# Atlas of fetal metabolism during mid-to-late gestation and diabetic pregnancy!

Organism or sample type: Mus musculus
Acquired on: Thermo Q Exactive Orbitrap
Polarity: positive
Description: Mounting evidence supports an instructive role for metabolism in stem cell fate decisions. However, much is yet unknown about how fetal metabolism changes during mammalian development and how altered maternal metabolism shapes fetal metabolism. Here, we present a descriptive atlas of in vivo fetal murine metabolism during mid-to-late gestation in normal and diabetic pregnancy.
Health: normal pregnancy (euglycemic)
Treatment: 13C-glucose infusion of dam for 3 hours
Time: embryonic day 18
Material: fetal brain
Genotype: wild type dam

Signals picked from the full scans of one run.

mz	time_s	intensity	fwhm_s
117.0907	121	1.1e5	22
214.1426	121	8.2e4	16
79.0213	121	7.8e4	15
172.0961	121	6.0e4	90
303.2473	124	1.5e5	31
194.1167	124	1.4e5	232
83.0848	124	1.2e5	19
257.1482	124	9.1e4	151
280.2325	124	8.4e4	16
260.1844	124	7.4e4	32
146.1169	127	1.6e5	25
383.3248	127	1.6e5	31
452.3821	127	5.9e4	19
101.0709	127	5.7e4	29
224.1848	127	4.2e4	58
151.0959	130	2.0e5	29
462.2956	130	1.4e5	13
168.1223	130	1.3e5	32
280.3178	130	8.8e4	22
320.2333	130	6.6e4	16
130.0858	130	6.5e4	45
330.1684	130	5.1e4	122
162.1118	130	5.1e4	35
141.0904	130	3.0e4	45
125.0706	133	1.1e5	31
197.0928	133	8.1e4	16
164.0662	133	6.6e4	135
788.6106	133	6.5e4	26
142.0857	133	4.6e4	151
202.0522	133	3.3e4	29
171.1199	133	3.3e4	45
102.0913	133	2.9e4	163
208.1536	137	1.4e5	42
173.1279	137	8.0e4	29
100.0757	137	7.9e4	41
579.3659	137	5.4e4	22
329.0033	137	4.8e4	138
304.2100	137	4.1e4	48
340.2943	137	4.0e4	22
127.0862	137	3.1e4	22
190.0491	140	1.6e5	48
86.0603	140	1.0e5	51
420.3168	140	5.6e4	298
256.0577	140	5.5e4	84
144.0649	143	9.1e4	74
136.0611	143	8.6e4	38
136.0210	143	7.1e4	307
219.1734	143	5.9e4	298
212.1034	143	5.4e4	58
193.1328	143	3.0e4	182
155.0808	143	2.7e4	42
203.1268	143	1.7e4	32
204.1222	146	1.5e5	61
176.0369	146	1.2e5	45
132.1015	146	4.4e4	35
265.0783	146	3.2e4	39
206.0839	146	3.1e4	42
179.0469	146	2.6e4	26
83.0606	146	2.5e4	163
243.0964	149	5.2e4	29
102.0550	149	4.8e4	48
161.0915	149	4.4e4	48
247.1721	149	3.3e4	39
201.1114	149	2.5e4	74
198.1117	149	2.0e4	141
176.1274	149	1.9e4	45
146.9797	152	1.1e5	58
404.3253	152	7.1e4	16
154.0491	152	6.6e4	32
476.1651	152	4.9e4	32
127.0498	152	4.8e4	32
175.0470	152	3.2e4	26
146.0595	152	2.5e4	23
212.0323	152	2.4e4	68
223.1166	152	2.3e4	26
199.1069	152	2.2e4	39
107.0702	152	1.6e4	78
160.0962	156	1.2e5	51
234.1326	156	1.1e5	68
445.1628	156	9.2e4	77
174.0213	156	9.2e4	45
150.0578	156	9.0e4	32
180.0647	156	6.8e4	48
124.0521	156	4.9e4	23
203.1827	156	2.4e4	141
136.0388	156	1.9e4	13
509.1823	159	4.9e4	38
434.3322	159	2.0e4	216
246.1688	162	2.0e5	55
128.9531	162	3.5e4	74
157.0853	162	3.0e4	55
154.0968	162	2.6e4	29
251.0533	162	2.1e4	74
145.0966	162	1.7e4	36
177.0652	162	1.6e4	26
296.0499	162	1.3e4	23
193.0940	165	1.5e5	77
209.0680	165	6.8e4	61
147.0758	165	3.6e4	36
212.0121	165	3.6e4	51
